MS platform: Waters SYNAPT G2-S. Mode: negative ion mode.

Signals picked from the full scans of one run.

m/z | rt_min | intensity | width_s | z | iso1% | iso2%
918.546 | 7.80 | 8.5e2 | 13 | - | - | -
288.618 | 7.80 | 7.9e2 | 26 | - | - | -
279.125 | 7.80 | 7.6e2 | 10 | - | - | -
261.114 | 7.80 | 6.0e2 | 5 | - | - | -
417.189 | 7.80 | 4.1e2 | 9 | - | - | -
557.307 | 7.82 | 3.3e3 | 4 | - | - | -
613.301 | 7.82 | 2.2e3 | 4 | 1 | 42 | -
527.270 | 7.82 | 7.3e2 | 9 | - | - | -
553.276 | 7.82 | 6.1e2 | 4 | - | - | -
858.509 | 7.82 | 4.9e2 | 11 | - | - | -
494.258 | 7.82 | 3.8e2 | 6 | - | - | -
405.188 | 7.84 | 2.0e3 | 3 | - | - | -
485.288 | 7.84 | 1.6e3 | 6 | 1 | 35 | -
792.556 | 7.84 | 6.5e2 | 17 | - | - | -
646.331 | 7.84 | 5.3e2 | 7 | - | - | -
293.139 | 7.84 | 4.7e2 | 7 | - | - | -
659.341 | 7.86 | 3.4e3 | 4 | - | - | -
476.245 | 7.86 | 3.3e3 | 5 | 1 | 26 | -
72.993 | 7.86 | 1.2e3 | 4 | - | - | -
473.250 | 7.86 | 1.1e3 | 5 | - | - | -
492.257 | 7.86 | 9.2e2 | 5 | - | - | -
835.525 | 7.86 | 6.6e2 | 25 | - | - | -
517.314 | 7.86 | 4.9e2 | 7 | - | - | -
435.202 | 7.86 | 4.8e2 | 14 | - | - | -
398.199 | 7.86 | 4.7e2 | 4 | - | - | -
397.205 | 7.86 | 3.9e2 | 8 | - | - | -
503.266 | 7.87 | 3.3e3 | 4 | 1 | 37 | -
474.230 | 7.87 | 2.6e3 | 6 | 1 | 33 | -
487.305 | 7.87 | 2.1e3 | 6 | - | - | -
747.213 | 7.87 | 2.0e3 | 4 | - | - | -
605.224 | 7.87 | 2.0e3 | 4 | - | - | -
357.142 | 7.87 | 1.5e3 | 10 | 1 | 34 | -
673.211 | 7.87 | 1.2e3 | 5 | - | - | -
329.139 | 7.87 | 1.2e3 | 7 | - | - | -
555.293 | 7.87 | 9.9e2 | 7 | - | - | -
353.232 | 7.87 | 6.2e2 | 4 | - | - | -
150.057 | 7.90 | 2.0e3 | 5 | - | - | -
305.081 | 7.90 | 1.9e3 | 4 | - | - | -
380.033 | 7.90 | 1.8e3 | 4 | - | - | -
307.153 | 7.90 | 8.1e2 | 7 | - | - | -
199.134 | 7.90 | 5.7e2 | 8 | - | - | -
89.025 | 7.90 | 4.1e2 | 13 | - | - | -
509.256 | 7.92 | 9.4e2 | 8 | - | - | -
329.232 | 7.92 | 8.6e2 | 15 | - | - | -
203.065 | 7.92 | 7.9e2 | 6 | - | - | -
267.079 | 7.92 | 7.7e2 | 13 | - | - | -
539.297 | 7.92 | 6.5e2 | 3 | - | - | -
966.464 | 7.92 | 6.4e2 | 14 | - | - | -
237.115 | 7.92 | 6.0e2 | 6 | - | - | -
351.097 | 7.92 | 4.9e2 | 5 | - | - | -
251.047 | 7.92 | 4.7e2 | 4 | - | - | -
407.152 | 7.92 | 4.4e2 | 30 | - | - | -
373.136 | 7.92 | 4.2e2 | 10 | - | - | -
329.175 | 7.92 | 3.6e2 | 7 | - | - | -
259.084 | 7.92 | 3.5e2 | 11 | - | - | -
529.282 | 7.94 | 3.1e3 | 7 | 1 | 30 | -
443.170 | 7.94 | 2.7e3 | 4 | - | - | -
393.192 | 7.94 | 2.0e3 | 4 | 1 | 15 | -
515.299 | 7.94 | 1.8e3 | 5 | - | - | -
471.309 | 7.94 | 1.1e3 | 6 | - | - | -
551.263 | 7.94 | 8.5e2 | 7 | - | - | -
215.165 | 7.94 | 7.6e2 | 5 | - | - | -
635.280 | 7.94 | 6.1e2 | 6 | - | - | -
628.327 | 7.94 | 5.7e2 | 12 | - | - | -
300.218 | 7.94 | 4.9e2 | 6 | - | - | -
524.298 | 7.94 | 4.0e2 | 6 | - | - | -
647.341 | 7.95 | 1.4e3 | 3 | - | - | -
568.263 | 7.95 | 1.4e3 | 22 | - | - | -
531.294 | 7.95 | 1.3e3 | 5 | - | - | -
508.309 | 7.95 | 1.2e3 | 4 | 1 | 25 | -
379.123 | 7.95 | 7.3e2 | 18 | - | - | -
542.278 | 7.95 | 3.9e2 | 12 | - | - | -
185.576 | 7.95 | 3.8e2 | 8 | - | - | -
339.162 | 7.95 | 3.5e2 | 5 | - | - | -
178.067 | 7.97 | 1.1e3 | 66 | - | - | -
337.127 | 7.97 | 8.4e2 | 3 | - | - | -
375.182 | 7.97 | 6.1e2 | 10 | - | - | -
261.151 | 7.97 | 4.2e2 | 5 | - | - | -
744.540 | 7.97 | 3.8e2 | 12 | - | - | -
636.252 | 7.97 | 3.8e2 | 19 | - | - | -
503.334 | 7.99 | 1.8e3 | 5 | 1 | 26 | -
490.262 | 7.99 | 1.5e3 | 5 | - | - | -
299.141 | 7.99 | 1.1e3 | 10 | - | - | -
560.263 | 7.99 | 1.0e3 | 4 | 1 | 38 | -
854.573 | 7.99 | 6.2e2 | 22 | - | - | -
541.267 | 7.99 | 6.0e2 | 17 | - | - | -
540.333 | 7.99 | 5.4e2 | 6 | - | - | -
149.061 | 8.00 | 3.4e3 | 4 | - | - | -
351.181 | 8.00 | 1.4e3 | 5 | - | - | -
511.271 | 8.00 | 1.2e3 | 4 | - | - | -
452.272 | 8.00 | 1.1e3 | 4 | - | - | -
393.138 | 8.00 | 7.9e2 | 30 | - | - | -
512.268 | 8.00 | 6.7e2 | 73 | - | - | -
836.535 | 8.00 | 4.0e2 | 34 | - | - | -
425.305 | 8.02 | 1.3e3 | 4 | - | - | -
183.139 | 8.02 | 1.2e3 | 4 | - | - | -
281.123 | 8.02 | 5.9e2 | 51 | - | - | -
513.287 | 8.02 | 5.7e2 | 8 | - | - | -
550.281 | 8.02 | 5.4e2 | 6 | - | - | -
769.551 | 8.02 | 5.1e2 | 12 | - | - | -
